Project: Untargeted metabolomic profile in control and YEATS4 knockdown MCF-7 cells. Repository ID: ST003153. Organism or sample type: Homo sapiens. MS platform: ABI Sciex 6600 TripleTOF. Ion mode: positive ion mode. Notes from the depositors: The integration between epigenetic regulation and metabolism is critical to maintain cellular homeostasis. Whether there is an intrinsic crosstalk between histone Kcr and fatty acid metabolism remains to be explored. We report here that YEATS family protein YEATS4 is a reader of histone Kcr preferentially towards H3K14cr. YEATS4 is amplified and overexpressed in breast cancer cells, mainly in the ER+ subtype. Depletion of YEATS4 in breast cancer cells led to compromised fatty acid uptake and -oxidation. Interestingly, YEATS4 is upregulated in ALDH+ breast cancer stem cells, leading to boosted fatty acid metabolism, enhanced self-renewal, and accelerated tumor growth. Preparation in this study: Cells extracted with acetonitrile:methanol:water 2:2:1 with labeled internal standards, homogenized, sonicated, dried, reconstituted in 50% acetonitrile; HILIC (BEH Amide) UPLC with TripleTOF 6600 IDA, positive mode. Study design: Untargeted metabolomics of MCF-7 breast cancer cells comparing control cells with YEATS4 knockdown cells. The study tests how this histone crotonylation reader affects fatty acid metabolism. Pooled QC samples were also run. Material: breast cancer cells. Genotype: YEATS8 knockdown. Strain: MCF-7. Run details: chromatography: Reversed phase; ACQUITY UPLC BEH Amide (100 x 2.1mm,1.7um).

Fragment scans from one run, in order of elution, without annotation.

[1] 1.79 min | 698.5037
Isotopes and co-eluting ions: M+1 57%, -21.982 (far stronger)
62.048 6
86.097 9
104.111 6
146.988 6
184.078 76
221.095 6
295.115 9
369.133 6
465.064 6
493.442 12
515.435 9
523.529 6
639.416 38
664.516 20
695.529 6
698.505 100

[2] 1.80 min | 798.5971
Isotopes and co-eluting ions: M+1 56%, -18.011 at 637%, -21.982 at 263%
61.945 5
63.019 5
86.098 5
136.071 5
184.080 98
185.082 5
244.940 5
256.045 5
262.071 5
639.406 5
639.534 5
657.535 5
681.539 5
698.520 7
700.535 5
739.505 12
780.578 57
798.597 100

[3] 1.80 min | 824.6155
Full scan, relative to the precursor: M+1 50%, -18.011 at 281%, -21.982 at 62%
86.101 6
150.062 6
167.068 6
184.080 72
186.083 6
293.875 6
325.245 6
353.107 6
478.338 6
665.545 6
704.573 8
726.534 18
780.574 11
792.508 6
798.585 19
806.608 67
807.466 8
824.620 100

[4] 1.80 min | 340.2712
69.070 20
79.058 20
96.083 80
97.104 40
113.117 20
114.094 60
121.105 40
206.069 17
208.203 17
208.836 17
209.169 80
209.950 17
226.200 40
227.186 60
270.836 20
302.128 20
322.269 100
340.275 60

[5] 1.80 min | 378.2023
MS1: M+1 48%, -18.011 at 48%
56.054 13
74.061 100
83.067 13
84.049 13
116.075 26
122.839 13
126.062 39
134.081 52
135.081 39
144.070 26
173.098 52
199.112 52
209.169 39
217.134 26
227.109 26
280.136 26
300.170 26
316.163 26

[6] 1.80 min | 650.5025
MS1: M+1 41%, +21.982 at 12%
184.080 100
650.495 22

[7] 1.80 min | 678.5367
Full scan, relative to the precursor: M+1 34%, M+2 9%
184.080 100
678.533 37

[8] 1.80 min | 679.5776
184.080 100
185.082 11

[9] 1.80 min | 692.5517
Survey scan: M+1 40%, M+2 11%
184.080 100
679.540 12
692.549 43

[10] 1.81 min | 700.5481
184.082 76
517.447 8
641.436 16
692.553 100

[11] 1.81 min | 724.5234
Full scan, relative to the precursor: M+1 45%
146.997 6
184.082 14
495.452 8
517.457 8
549.514 6
583.536 6
641.444 18
665.455 14
700.516 100

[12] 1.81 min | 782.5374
184.080 100
262.060 11
723.495 4
776.609 14

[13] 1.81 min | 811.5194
184.078 31
185.078 7
262.060 9
726.541 9
782.593 100

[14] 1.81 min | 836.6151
184.080 100
385.290 7
726.538 10
811.637 23

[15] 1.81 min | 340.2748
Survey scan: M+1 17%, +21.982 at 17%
43.011 7
56.083 7
59.063 7
69.069 14
83.088 14
95.090 14
96.086 14
97.109 14
113.109 14
114.092 100
136.069 14
199.054 14
208.192 14
209.169 67
226.199 27
227.185 27
228.163 14
322.259 87

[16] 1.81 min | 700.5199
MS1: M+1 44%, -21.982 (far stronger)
86.099 5
146.988 8
184.080 14
495.461 4
517.440 10
641.443 32
700.516 100

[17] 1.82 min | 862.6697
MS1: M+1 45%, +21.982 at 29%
86.098 4
184.080 57
603.547 6
685.458 3
706.573 3
744.596 33
862.678 100

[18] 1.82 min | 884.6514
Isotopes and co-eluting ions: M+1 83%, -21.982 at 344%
137.119 6
146.110 6
164.843 3
173.966 3
184.080 52
184.797 3
190.139 3
194.218 3
197.061 3
205.778 3
218.864 3
235.261 3
236.124 3
271.964 6
444.449 6
825.589 6
862.665 36
884.648 100

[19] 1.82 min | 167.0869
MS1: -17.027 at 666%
53.042 12
65.043 12
67.056 49
77.043 8
79.045 8
80.056 24
81.038 12
93.061 12
94.067 100
95.054 8
106.052 8
121.083 16
122.064 90
134.052 8
148.070 8
149.076 20
150.061 70

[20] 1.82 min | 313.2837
45.031 25
57.033 50
59.004 25
65.037 25
67.058 50
71.088 25
81.072 25
85.101 25
91.056 50
94.066 50
95.081 25
103.022 25
121.080 25
122.069 25
131.060 25
136.064 100
150.055 50
267.114 50

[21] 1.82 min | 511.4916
42.015 5
69.071 9
71.087 5
97.105 5
121.106 5
135.120 5
155.014 5
205.065 5
247.248 5
265.266 5
278.919 5
305.037 5
307.245 5
313.372 5
339.298 100
381.775 9
382.086 5
477.216 9

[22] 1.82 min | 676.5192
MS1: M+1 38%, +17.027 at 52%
184.080 100
676.517 29

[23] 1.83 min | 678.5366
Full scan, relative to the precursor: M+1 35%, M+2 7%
184.080 100
678.537 41

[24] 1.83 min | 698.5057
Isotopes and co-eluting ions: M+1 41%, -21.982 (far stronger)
184.082 80
678.537 100
698.512 4

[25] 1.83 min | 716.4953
184.082 28
575.531 100
657.427 7

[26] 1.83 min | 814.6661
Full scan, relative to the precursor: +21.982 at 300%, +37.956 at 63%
86.098 7
160.062 7
184.078 86
185.076 7
264.054 7
362.292 7
379.820 7
575.521 100
577.542 7
657.427 14
673.611 10
679.525 7
716.560 23
729.556 7
734.598 7
771.518 7
796.548 10
814.662 74

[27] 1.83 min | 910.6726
53.008 8
128.982 8
184.087 24
193.223 8
275.295 8
294.357 8
312.070 8
327.772 8
349.913 8
390.246 8
410.036 8
410.343 8
417.173 8
433.200 8
445.222 8
814.686 24
904.191 16
910.668 100

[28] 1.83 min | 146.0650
43.021 29
44.017 29
44.910 29
47.918 29
50.995 29
52.909 33
55.081 29
56.053 29
57.987 29
62.932 33
83.052 33
86.098 33
91.058 100
117.056 33
118.070 67
128.056 33
129.046 33
146.064 100

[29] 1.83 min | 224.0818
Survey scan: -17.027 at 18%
43.020 16
57.992 16
58.996 31
67.052 16
73.070 31
74.005 16
86.998 16
87.861 16
89.062 31
91.062 31
93.076 16
96.064 16
103.056 31
104.999 16
118.070 31
119.072 16
120.082 47
135.027 100

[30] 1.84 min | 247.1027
41.040 10
56.051 10
57.056 5
69.069 5
70.028 5
81.070 10
82.060 5
84.044 5
87.030 5
98.987 5
102.038 5
120.079 5
123.077 5
123.919 5
128.047 5
136.064 100
142.166 5
146.073 5
